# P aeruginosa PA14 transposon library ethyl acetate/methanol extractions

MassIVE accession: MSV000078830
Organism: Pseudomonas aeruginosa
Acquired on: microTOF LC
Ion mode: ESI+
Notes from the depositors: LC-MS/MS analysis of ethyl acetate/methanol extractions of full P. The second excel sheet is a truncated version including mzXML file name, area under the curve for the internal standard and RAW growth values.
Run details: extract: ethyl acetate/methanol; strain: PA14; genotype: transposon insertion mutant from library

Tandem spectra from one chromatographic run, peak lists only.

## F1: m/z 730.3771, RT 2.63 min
1. (70.0667,2)
2. (101.1074,1)
3. (129.1058,3)
4. (130.0892,1)
5. (147.1151,10)
6. (167.0829,3)
7. (209.1319,1)
8. (217.1341,18)
9. (218.1386,4)
10. (226.1581,11)
11. (227.1635,3)
12. (243.0842,4)
13. (244.1691,100)
14. (245.1643,12)
15. (246.1445,1)
16. (257.0981,1)
17. (312.1466,2)
18. (340.1349,14)
19. (341.1408,3)
20. (342.1411,1)
21. (391.2358,5)
22. (459.2066,3)
23. (460.2136,2)
24. (487.1998,3)
25. (488.2859,11)
26. (489.2910,2)

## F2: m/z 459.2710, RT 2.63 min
1. (70.0689,5)
2. (72.0802,6)
3. (98.0599,7)
4. (120.0812,3)
5. (123.0613,3)
6. (126.0605,7)
7. (154.1654,3)
8. (167.1114,3)
9. (168.1209,3)
10. (169.1375,64)
11. (195.1160,8)
12. (197.1306,16)
13. (201.1321,3)
14. (213.1310,3)
15. (217.1488,4)
16. (229.1504,3)
17. (233.1419,3)
18. (248.0911,5)
19. (251.1400,4)
20. (254.1623,4)
21. (263.1425,100)
22. (264.1499,15)
23. (323.1707,4)
24. (360.1952,70)
25. (361.1994,14)
26. (364.2203,9)
27. (365.2346,5)
28. (367.0480,3)

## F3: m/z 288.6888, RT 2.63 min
1. (70.0700,12)
2. (83.0658,5)
3. (86.1010,6)
4. (93.0441,3)
5. (95.0624,4)
6. (110.0730,100)
7. (111.0785,5)
8. (116.0743,14)
9. (117.0698,3)
10. (138.0970,5)
11. (148.0536,3)
12. (167.0975,3)
13. (178.1353,54)
14. (179.1383,11)
15. (183.1466,3)
16. (193.1344,3)
17. (195.1294,3)
18. (199.0581,3)
19. (205.1661,4)
20. (206.1330,5)
21. (211.1441,3)
22. (223.1574,58)
23. (224.1586,11)
24. (239.1072,4)
25. (251.1529,24)
26. (253.1673,4)
27. (268.1090,4)
28. (286.1794,4)

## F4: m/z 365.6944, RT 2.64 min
1. (70.0669,27)
2. (84.0447,9)
3. (84.0819,7)
4. (101.1074,5)
5. (120.0837,19)
6. (129.1019,5)
7. (130.0888,11)
8. (133.0795,4)
9. (139.0868,5)
10. (147.1146,15)
11. (167.0826,100)
12. (168.0865,23)
13. (187.1103,5)
14. (188.0095,4)
15. (195.0760,8)
16. (217.1355,41)
17. (218.1442,9)
18. (219.0438,6)
19. (219.1570,4)
20. (222.0732,4)
21. (223.1053,5)
22. (226.1544,17)
23. (227.1439,8)
24. (236.1249,6)
25. (243.0809,5)
26. (244.1665,57)
27. (245.1685,8)
28. (267.1287,6)

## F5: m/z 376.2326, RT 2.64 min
1. (70.0676,6)
2. (120.0798,23)
3. (126.0778,6)
4. (147.1165,5)
5. (157.0998,7)
6. (165.0787,6)
7. (167.0893,7)
8. (168.0796,6)
9. (183.1513,9)
10. (185.1622,9)
11. (187.0929,5)
12. (188.0707,5)
13. (191.0838,7)
14. (201.1502,8)
15. (203.0714,19)
16. (208.1076,6)
17. (209.1112,6)
18. (215.0524,5)
19. (217.1347,11)
20. (229.1564,100)
21. (230.1633,6)
22. (240.1335,9)
23. (245.1315,6)
24. (254.1216,6)
25. (256.1275,5)
26. (263.1415,6)
27. (264.1469,5)
28. (296.1553,7)

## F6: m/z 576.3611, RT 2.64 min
1. (110.0749,42)
2. (116.0716,21)
3. (138.0872,5)
4. (166.0659,8)
5. (178.1361,31)
6. (183.1505,33)
7. (206.1351,5)
8. (211.1460,67)
9. (212.1409,9)
10. (213.1251,6)
11. (215.1303,4)
12. (223.1590,100)
13. (229.1594,20)
14. (230.1633,11)
15. (241.0827,4)
16. (251.1527,94)
17. (252.1559,19)
18. (264.0019,6)
19. (274.1761,5)
20. (312.1729,5)
21. (319.2178,6)
22. (324.2253,7)
23. (326.2105,49)
24. (327.2084,6)
25. (348.1987,6)
26. (439.2888,9)
27. (461.2835,5)
28. (466.4637,5)

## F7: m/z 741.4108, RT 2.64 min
1. (71.0718,13)
2. (127.0962,15)
3. (155.0818,47)
4. (183.1498,33)
5. (211.1500,15)
6. (217.1345,35)
7. (229.1552,17)
8. (230.1172,100)
9. (240.1699,32)
10. (244.1323,37)
11. (245.1328,33)
12. (252.1330,31)
13. (268.1678,30)
14. (284.1417,14)
15. (285.2003,20)
16. (302.1480,22)
17. (326.2099,14)
18. (337.2257,92)
19. (338.2297,16)
20. (365.2201,66)
21. (371.2071,19)
22. (399.2129,23)
23. (484.2957,80)
24. (485.2867,19)
25. (497.2668,18)
26. (512.2893,60)
27. (513.2864,38)
28. (594.3267,33)

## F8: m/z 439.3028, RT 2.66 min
1. (70.0680,7)
2. (86.0992,11)
3. (98.0635,1)
4. (99.0733,1)
5. (116.0756,11)
6. (117.0759,1)
7. (126.0575,2)
8. (132.1035,1)
9. (155.1566,1)
10. (167.1554,2)
11. (181.1360,2)
12. (183.1525,96)
13. (184.1525,8)
14. (185.1609,3)
15. (211.1478,100)
16. (212.1496,8)
17. (226.1581,1)
18. (229.1581,36)
19. (230.1680,2)
20. (255.1740,2)
21. (256.0872,1)
22. (324.2322,4)
23. (325.2355,1)
24. (326.2120,20)
25. (327.2122,2)
26. (329.2640,1)
27. (342.2354,3)

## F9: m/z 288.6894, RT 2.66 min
1. (70.0669,9)
2. (83.0660,2)
3. (86.0954,4)
4. (95.0639,5)
5. (110.0742,100)
6. (111.0762,5)
7. (116.0744,10)
8. (117.0810,3)
9. (122.0717,2)
10. (138.0711,4)
11. (143.0780,2)
12. (144.0556,2)
13. (149.1106,3)
14. (178.1366,71)
15. (179.1375,17)
16. (183.1591,3)
17. (192.1493,2)
18. (206.1292,10)
19. (211.1445,2)
20. (221.1568,3)
21. (223.1579,65)
22. (224.1606,10)
23. (233.1438,3)
24. (234.1263,6)
25. (235.1358,2)
26. (251.1550,34)
27. (252.1626,4)
28. (273.1326,2)

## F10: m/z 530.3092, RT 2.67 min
1. (70.0670,4)
2. (120.0853,4)
3. (127.0889,8)
4. (132.1018,3)
5. (155.0849,31)
6. (156.0851,4)
7. (183.1548,3)
8. (201.1193,2)
9. (217.1372,12)
10. (229.1577,100)
11. (230.1636,7)
12. (231.1690,2)
13. (241.0992,2)
14. (245.1328,12)
15. (246.1331,2)
16. (270.1460,3)
17. (284.1447,4)
18. (286.1793,21)
19. (287.1863,3)
20. (302.1591,6)
21. (337.2298,3)
22. (383.2324,25)
23. (384.2334,5)
24. (385.2446,3)
25. (393.2140,3)
26. (399.2093,4)
27. (400.2091,2)
28. (530.3030,3)

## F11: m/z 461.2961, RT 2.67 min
1. (70.0679,6)
2. (71.0691,4)
3. (98.0607,12)
4. (120.0815,5)
5. (126.0566,4)
6. (166.0941,4)
7. (169.1375,39)
8. (170.1440,14)
9. (178.1375,5)
10. (184.0798,5)
11. (195.1137,8)
12. (197.1302,20)
13. (215.1391,4)
14. (223.1645,9)
15. (224.1796,5)
16. (230.1057,5)
17. (234.1264,6)
18. (241.1160,4)
19. (263.1443,100)
20. (264.1442,27)
21. (265.1515,5)
22. (268.1930,4)
23. (276.1116,5)
24. (318.2254,8)
25. (326.0887,4)
26. (360.1948,96)
27. (361.1952,12)
28. (364.2237,15)

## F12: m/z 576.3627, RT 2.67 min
1. (110.0738,29)
2. (116.0740,3)
3. (138.0728,3)
4. (178.1363,14)
5. (179.1404,6)
6. (183.1532,35)
7. (184.1564,3)
8. (186.1158,2)
9. (206.1315,6)
10. (211.1472,56)
11. (212.1478,9)
12. (223.1596,100)
13. (224.1636,11)
14. (229.1601,17)
15. (251.1530,95)
16. (252.1553,10)
17. (253.1655,2)
18. (324.2364,2)
19. (326.2126,26)
20. (327.2218,4)
21. (330.1991,6)
22. (342.2459,2)
23. (433.2862,3)
24. (439.2877,3)
25. (461.2894,6)
26. (462.2859,4)
27. (521.9521,2)
28. (576.3641,2)
